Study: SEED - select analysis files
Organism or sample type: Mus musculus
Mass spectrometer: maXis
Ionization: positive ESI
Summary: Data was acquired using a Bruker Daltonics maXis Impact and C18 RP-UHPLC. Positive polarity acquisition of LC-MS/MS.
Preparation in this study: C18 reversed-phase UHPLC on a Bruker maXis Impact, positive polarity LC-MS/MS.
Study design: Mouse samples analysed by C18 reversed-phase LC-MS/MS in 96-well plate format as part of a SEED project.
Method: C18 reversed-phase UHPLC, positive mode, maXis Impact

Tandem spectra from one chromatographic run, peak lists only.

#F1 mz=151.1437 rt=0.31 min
58.0682 | 11.63
68.9851 | 2.13
76.0769 | 100.00
77.0811 | 3.43
86.0613 | 2.24
86.9924 | 2.30
92.0253 | 3.46
95.0598 | 4.40
104.0501 | 2.16
106.0649 | 2.99
108.0437 | 2.24
109.0516 | 7.14
110.0335 | 8.92
133.0493 | 7.31
134.0560 | 2.30
135.0299 | 13.37
135.0519 | 3.96

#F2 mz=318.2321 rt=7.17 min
81.0727 | 72.90
83.0867 | 64.40
93.0691 | 43.51
95.0865 | 61.04
105.0675 | 90.38
109.1001 | 100.00
133.1023 | 66.11
147.1151 | 55.91
149.0107 | 89.26
161.1327 | 78.52

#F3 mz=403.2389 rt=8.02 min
148.0757 | 7.69
162.0903 | 6.34
173.0841 | 18.80
174.0907 | 51.76
175.0954 | 13.04
176.1058 | 9.26
186.0912 | 11.18
187.0992 | 15.15
188.1064 | 100.00
189.1115 | 22.84
198.0910 | 10.09
199.0968 | 8.29
202.1219 | 47.85
203.1222 | 7.27
212.1096 | 6.02
213.1156 | 35.55
214.1207 | 15.76
216.1361 | 17.46
228.1378 | 90.53
229.1403 | 14.99
241.1468 | 7.31
332.1509 | 12.27
333.1588 | 18.96
345.1607 | 18.01
346.1680 | 6.44
347.1772 | 20.34
348.1812 | 6.09
359.1765 | 17.33
361.1877 | 6.76
373.1908 | 95.21
374.1960 | 31.32
375.2027 | 7.37
387.2080 | 19.82
388.2137 | 33.69
389.2239 | 11.44
403.2393 | 72.31

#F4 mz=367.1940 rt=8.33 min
97.9674 | 4.84
191.0343 | 5.13
209.0511 | 4.99
227.0568 | 5.96
237.0774 | 4.12
249.0812 | 6.88
367.1945 | 100.00

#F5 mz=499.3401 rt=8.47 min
242.1206 | 1.54
337.2168 | 1.14
372.2143 | 12.66
373.2188 | 2.38
374.2222 | 1.38
481.3293 | 2.93
482.3378 | 1.11
484.3102 | 2.11
497.3343 | 2.14
499.3406 | 100.00

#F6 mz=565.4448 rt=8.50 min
293.2078 | 14.66
294.2122 | 2.16
295.2248 | 11.08
296.2285 | 2.11
565.4449 | 100.00

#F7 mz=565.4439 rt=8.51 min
279.2295 | 0.62
282.2777 | 0.67
293.2079 | 13.38
294.2148 | 1.91
295.2259 | 12.94
296.2277 | 0.94
562.4957 | 0.91
563.2960 | 0.61
563.3866 | 1.62
565.4456 | 100.00

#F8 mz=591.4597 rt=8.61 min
293.2079 | 11.17
294.2119 | 3.16
321.2393 | 9.95
322.2412 | 1.72
589.4282 | 1.00
591.4606 | 100.00

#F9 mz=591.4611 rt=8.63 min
293.2087 | 13.15
294.2119 | 2.64
321.2402 | 12.66
322.2431 | 2.02
589.4338 | 0.58
591.4607 | 100.00

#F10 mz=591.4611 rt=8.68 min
171.1003 | 0.96
293.2085 | 12.51
294.2100 | 2.71
321.2400 | 8.03
322.2464 | 2.19
461.2280 | 1.48
505.2190 | 0.81
533.2551 | 8.51
534.2537 | 2.60
589.4478 | 1.15
591.4605 | 100.00

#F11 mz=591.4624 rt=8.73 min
293.2089 | 10.61
321.2374 | 15.00
533.2580 | 13.98
534.2581 | 3.81
589.4373 | 4.61
591.4609 | 100.00

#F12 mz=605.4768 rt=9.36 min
87.0441 | 1.74
307.2242 | 19.15
321.2403 | 11.09
603.4359 | 2.01
605.4762 | 100.00

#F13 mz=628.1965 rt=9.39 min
73.0479 | 9.93
91.0587 | 4.06
149.0441 | 9.08
167.0546 | 5.84
207.0320 | 5.92
223.0632 | 65.23
224.0637 | 13.39
225.0433 | 26.56
226.0397 | 3.87
266.9982 | 14.38
267.9993 | 4.69
281.0505 | 21.30
282.0504 | 5.95
283.0478 | 4.12
285.0104 | 48.54
286.0106 | 12.63
287.0092 | 6.02
297.0816 | 7.32
299.0611 | 58.20
300.0613 | 15.52
301.0591 | 9.17
303.0231 | 3.36
341.0196 | 10.01
355.0696 | 100.00
356.0693 | 36.08
357.0689 | 21.26
358.0690 | 3.35
359.0293 | 22.45
360.0291 | 9.77
361.0261 | 4.31
371.1006 | 24.49
372.1044 | 8.84
373.0876 | 5.22
429.0905 | 8.64
430.0930 | 5.94
431.0872 | 3.35

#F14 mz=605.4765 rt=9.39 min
307.2264 | 16.70
308.2329 | 3.18
321.2382 | 12.29
603.4074 | 9.80
605.4767 | 100.00

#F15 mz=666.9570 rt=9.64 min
87.0447 | 100.00
117.0908 | 32.96
646.4174 | 32.18

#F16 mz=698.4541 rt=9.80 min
87.0447 | 35.94
117.0892 | 9.03
145.0848 | 6.12
203.1324 | 7.78
417.2473 | 5.46
447.2981 | 4.81
675.4485 | 4.75
675.9523 | 7.66
679.4625 | 5.52
698.4543 | 100.00

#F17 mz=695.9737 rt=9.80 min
87.0449 | 100.00
203.1303 | 20.72
341.1926 | 22.51
675.4498 | 24.29
675.9423 | 22.51
692.4697 | 20.72
693.4474 | 19.43

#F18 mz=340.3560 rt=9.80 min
88.0767 | 30.79
340.3562 | 100.00

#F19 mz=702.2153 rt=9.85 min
73.0494 | 4.82
149.0458 | 9.36
167.0569 | 5.47
223.0645 | 41.97
224.0623 | 9.77
225.0409 | 11.67
226.9510 | 6.71
266.9986 | 6.76
281.0522 | 17.79
282.0541 | 8.15
285.0105 | 18.66
286.0074 | 9.17
297.0835 | 10.75
299.0609 | 50.93
300.0648 | 6.53
301.0612 | 9.31
341.0230 | 12.09
355.0680 | 100.00
356.0715 | 32.84
357.0669 | 20.52
359.0289 | 28.34
360.0259 | 11.63
361.0240 | 5.37
371.1028 | 20.06
372.1069 | 7.18
389.2538 | 6.85
429.0879 | 26.73
430.0891 | 14.31
431.0840 | 8.11
438.2878 | 8.15
445.1258 | 10.00
447.2990 | 6.71
698.4636 | 7.23
698.9528 | 32.28
699.4515 | 29.13
699.9539 | 15.38

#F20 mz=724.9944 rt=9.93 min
81.0321 | 10.42
87.0443 | 100.00
157.1203 | 12.44
175.1323 | 9.55
200.1281 | 11.05
203.1277 | 20.61
417.2387 | 10.17
704.4854 | 21.23
704.9765 | 11.30

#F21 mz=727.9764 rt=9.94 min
87.0451 | 23.22
200.1203 | 4.89
203.1259 | 16.94
399.2391 | 5.56
417.2450 | 5.07
704.4597 | 5.62
705.4605 | 5.26
725.4852 | 7.94
725.8154 | 5.01
727.9772 | 100.00

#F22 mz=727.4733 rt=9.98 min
87.0441 | 29.69
704.4785 | 5.42
704.9682 | 5.42
725.4955 | 10.66
725.8248 | 8.07
727.4775 | 100.00

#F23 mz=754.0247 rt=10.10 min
87.0441 | 100.00
117.0909 | 20.30
203.1258 | 23.01
261.1673 | 22.56
733.9925 | 13.09

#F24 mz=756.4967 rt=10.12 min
87.0435 | 19.36
88.0484 | 3.09
200.1207 | 6.96
203.1294 | 8.76
417.2471 | 2.78
756.4973 | 100.00

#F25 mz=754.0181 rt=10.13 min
87.0446 | 100.00
200.1201 | 21.07
203.1254 | 17.24
233.1713 | 18.97
261.1696 | 16.28

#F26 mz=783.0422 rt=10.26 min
81.0326 | 15.70
87.0453 | 100.00
117.0886 | 35.74
175.1331 | 40.70
203.1272 | 57.42
261.1702 | 21.90
707.4684 | 17.15
724.8201 | 18.80
779.5104 | 22.73

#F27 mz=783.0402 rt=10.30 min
87.0441 | 85.74
88.0485 | 16.21
200.1240 | 13.45
203.1250 | 29.66
223.0630 | 17.35
225.0623 | 12.32
255.1650 | 12.81
355.0732 | 23.01
357.0654 | 33.06
358.0670 | 31.13
359.0626 | 12.81
360.0325 | 18.64
362.0291 | 20.91
371.0955 | 12.48
373.0971 | 12.32
496.3386 | 19.78
563.3730 | 13.12
781.1887 | 100.00

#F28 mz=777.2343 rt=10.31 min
73.0479 | 8.80
87.0444 | 6.45
91.0573 | 2.70
149.0446 | 8.00
167.0536 | 7.06
223.0625 | 35.55
224.0635 | 8.15
225.0447 | 10.48
266.9971 | 5.37
281.0510 | 15.93
285.0081 | 23.07
286.0068 | 5.48
287.0071 | 3.96
297.0823 | 10.30
299.0606 | 38.65
300.0627 | 10.08
301.0574 | 4.54
341.0155 | 6.66
343.0126 | 3.31
355.0697 | 100.00
356.0679 | 23.36
357.0694 | 21.55
358.0665 | 7.40
359.0270 | 33.23
360.0268 | 11.44
361.0305 | 8.96
371.1003 | 32.84
372.1019 | 9.01
373.0933 | 9.47
415.0352 | 8.13
429.0896 | 25.68
430.0932 | 5.37
431.0857 | 3.50
445.1210 | 6.02
446.1157 | 5.69
503.1124 | 3.13

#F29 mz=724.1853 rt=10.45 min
87.0464 | 61.23
108.0876 | 31.84
117.0936 | 44.90
157.1229 | 50.63
158.9613 | 32.64
175.1324 | 98.39
291.2154 | 44.48
380.7397 | 35.50
389.2533 | 36.33
409.2646 | 75.93
447.2968 | 100.00
448.2964 | 42.85
467.3067 | 58.35
505.3381 | 62.06
563.3804 | 44.09
583.4105 | 34.69
621.4297 | 78.37
721.4680 | 39.99

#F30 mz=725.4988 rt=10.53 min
81.0345 | 4.97
87.0430 | 17.24
108.0888 | 7.24
117.0900 | 16.31
157.1029 | 6.29
175.1301 | 7.11
186.1254 | 4.91
197.1125 | 6.23
233.1728 | 9.25
313.1956 | 5.66
322.2066 | 5.48
331.2167 | 5.22
351.2289 | 8.93
389.2485 | 6.42
409.2708 | 8.12
429.2790 | 6.61
438.2875 | 6.17
447.2975 | 19.26
467.3069 | 6.36
496.3394 | 5.22
496.8279 | 6.17
505.3354 | 9.00
525.3350 | 5.48
554.8668 | 5.54
564.3560 | 5.66
621.3878 | 6.48
621.4203 | 7.49
679.4615 | 8.81
725.4944 | 100.00
